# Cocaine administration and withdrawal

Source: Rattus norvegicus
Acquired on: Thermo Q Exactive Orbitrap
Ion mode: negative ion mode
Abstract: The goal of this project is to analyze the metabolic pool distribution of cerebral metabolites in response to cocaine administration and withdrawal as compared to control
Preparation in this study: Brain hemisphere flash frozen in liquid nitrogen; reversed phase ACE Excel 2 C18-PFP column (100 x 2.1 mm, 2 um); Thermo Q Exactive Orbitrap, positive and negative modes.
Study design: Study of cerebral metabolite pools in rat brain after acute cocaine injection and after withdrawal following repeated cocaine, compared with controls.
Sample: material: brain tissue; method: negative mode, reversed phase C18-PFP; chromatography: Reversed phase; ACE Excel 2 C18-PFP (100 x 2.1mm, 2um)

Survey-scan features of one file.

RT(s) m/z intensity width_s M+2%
330 525.5 1.5e4 3 -
330 887.9 1.4e4 5 -
330 809.6 1.1e4 4 -
330 762.1 9.4e3 3 -
331 541.0 2.5e4 3 -
331 637.1 2.4e4 4 -
331 718.6 2.0e4 3 -
331 543.3 2.0e4 2 -
331 813.8 1.9e4 3 -
331 457.5 1.6e4 3 -
331 656.5 1.4e4 2 -
331 624.5 1.2e4 2 -
331 945.1 1.1e4 3 -
331 805.3 1.0e4 4 -
331 350.3 1.0e4 3 -
331 799.9 9.9e3 4 -
331 197.1 6.0e3 4 -
331 534.3 3.2e4 2 -
331 687.6 3.1e4 4 -
331 887.3 2.7e4 3 -
331 659.6 2.5e4 4 -
331 646.6 2.4e4 5 -
331 753.4 2.1e4 2 -
331 653.1 2.1e4 1 -
331 796.5 1.4e4 4 -
331 781.9 1.4e4 3 -
331 349.3 1.4e4 2 -
331 241.2 1.2e4 6 -
331 781.2 1.1e4 3 -
331 593.6 1.1e4 5 -
331 938.1 9.9e3 4 -
331 793.8 9.8e3 3 -
331 396.4 8.8e3 3 -
331 848.2 8.5e3 4 -
331 371.1 8.3e3 3 -
331 622.8 6.4e3 3 -
331 756.9 5.9e3 3 -
331 143.1 5.7e3 4 -
331 712.4 5.6e3 3 -
332 761.6 3.3e4 3 -
332 311.2 2.7e4 4 -
332 661.9 2.6e4 3 -
332 184.0 1.7e4 3 -
332 171.1 1.4e4 3 -
332 853.5 1.3e4 4 -
332 368.2 9.9e3 2 -
332 879.4 9.9e3 4 -
332 199.2 9.2e3 4 -
332 493.2 9.1e3 4 -
332 974.8 7.3e3 2 -
332 893.7 1.8e4 2 -
332 464.4 1.4e4 2 -
332 435.4 1.4e4 3 -
332 610.8 1.2e4 2 -
332 393.1 1.1e4 3 -
332 965.0 6.9e3 3 -
332 509.4 5.2e3 2 -
332 871.5 4.0e4 2 -
332 372.3 2.4e4 2 -
332 866.2 2.1e4 4 -
332 808.4 2.1e4 4 -
332 928.9 1.8e4 3 -
332 699.8 1.5e4 4 -
332 91.0 1.4e4 6 -
332 382.2 1.4e4 3 -
332 533.0 1.3e4 2 -
332 987.6 1.1e4 4 -
332 702.7 7.9e3 2 -
332 756.2 6.7e3 1 -
332 424.7 6.6e3 2 -
332 389.4 6.1e3 2 -
332 816.3 5.9e3 3 -
333 601.9 3.9e4 2 -
333 847.2 2.6e4 5 -
333 836.5 2.3e4 4 -
333 341.1 1.5e4 3 -
333 115.1 1.3e4 5 -
333 523.4 1.2e4 7 -
333 905.1 1.2e4 1 -
333 113.0 8.5e3 4 -
333 654.3 7.2e3 3 -
333 709.8 5.9e3 3 -
333 828.3 2.4e4 5 -
333 774.7 2.1e4 3 -
333 677.9 1.5e4 3 -
333 921.0 1.2e4 3 -
333 418.4 9.7e3 3 -
333 922.4 8.3e3 2 -
333 584.8 8.0e3 2 -
333 394.4 3.7e4 2 -
333 850.5 2.7e4 5 -
333 254.4 2.7e4 3 -
333 911.0 1.1e4 5 -
333 913.1 1.0e4 3 -
333 549.4 7.2e3 4 -
334 606.0 3.2e4 2 -
334 659.1 2.6e4 2 -
334 431.1 2.5e4 2 -
334 405.4 2.5e4 2 -
334 498.3 2.1e4 4 -
334 298.4 2.1e4 4 -
334 361.4 1.4e4 3 -
334 480.5 1.3e4 1 -
334 214.0 1.2e4 4 -
334 93.0 1.1e4 3 -
334 581.9 9.9e3 2 -
334 438.4 8.5e3 5 -
334 650.6 4.4e4 3 -
334 633.7 4.1e4 4 -
334 305.4 3.2e4 2 -
334 842.3 3.1e4 5 -
334 979.4 3.0e4 4 -
334 552.5 2.7e4 3 -
334 661.3 2.5e4 4 -
334 351.2 2.5e4 2 -
334 402.4 2.4e4 2 -
334 433.3 1.9e4 3 -
334 803.8 1.8e4 2 -
334 241.6 1.8e4 3 -
334 994.0 1.7e4 3 -
334 625.4 1.2e4 2 -
334 487.5 1.1e4 2 -
334 692.6 1.1e4 2 -
334 932.7 1.0e4 4 -
335 722.3 3.9e4 2 -
335 535.7 3.8e4 3 -
335 976.4 3.4e4 1 -
335 936.1 3.0e4 2 -
335 775.6 2.5e4 2 -
335 768.6 2.4e4 2 -
335 399.1 2.1e4 2 -
335 807.7 1.8e4 4 -
335 936.6 1.3e4 4 -
335 642.1 1.3e4 7 -
335 724.5 1.0e4 2 -
335 764.5 3.9e4 1 -
335 448.6 3.7e4 2 -
335 677.3 2.5e4 3 -
335 956.0 2.1e4 3 -
335 667.9 1.9e4 3 -
335 250.2 1.5e4 4 -
335 863.4 1.5e4 6 -
335 849.5 1.4e4 3 -
335 944.5 1.3e4 3 -
335 690.5 1.2e4 5 -
335 410.4 9.3e3 4 -
335 145.0 9.2e3 4 -
335 225.2 2.8e4 4 -
335 576.1 2.1e4 3 -
335 828.6 2.0e4 4 -
335 251.2 2.0e4 3 -
335 707.7 1.9e4 1 -
335 451.2 1.8e4 3 -
335 631.1 1.7e4 3 -
335 880.6 1.6e4 2 -
336 877.9 4.1e4 3 -
336 395.6 3.3e4 2 -
336 249.3 3.2e4 3 -
336 853.3 2.8e4 5 -
336 897.6 2.7e4 2 -
336 716.5 2.7e4 3 -
336 646.7 2.4e4 4 -
336 669.8 2.3e4 4 -
336 978.5 2.1e4 5 -
336 942.4 2.1e4 4 -
336 932.3 1.9e4 2 -
336 901.0 1.9e4 3 -
336 838.6 1.7e4 2 -
336 229.2 1.7e4 3 -
336 595.6 1.6e4 2 -
336 121.0 1.5e4 5 -
336 691.3 1.5e4 4 -
336 899.0 1.5e4 3 -
336 848.4 1.5e4 5 -
336 111.3 1.2e4 2 -
336 743.8 1.0e4 5 -
336 725.7 1.0e4 3 -
336 231.3 3.9e4 4 -
336 406.6 3.7e4 3 -
336 686.8 3.7e4 3 -
336 608.2 3.6e4 2 -
336 337.2 3.6e4 3 -
336 213.3 3.1e4 6 -
336 815.6 2.9e4 2 -
336 688.2 2.7e4 4 -
336 375.4 2.4e4 3 -
336 745.7 2.3e4 2 -
336 464.5 2.0e4 2 -
336 785.5 1.9e4 6 -
336 683.7 1.8e4 3 -
336 424.5 1.2e4 2 -
336 263.3 1.1e4 2 -
336 457.3 1.0e4 11 -
336 385.3 1.0e4 4 -
336 809.5 9.6e3 7 -
336 187.2 6.3e3 2 -
337 629.2 4.2e4 2 -
337 773.7 3.9e4 9 -
337 814.3 2.9e4 6 -
337 383.1 2.4e4 3 -
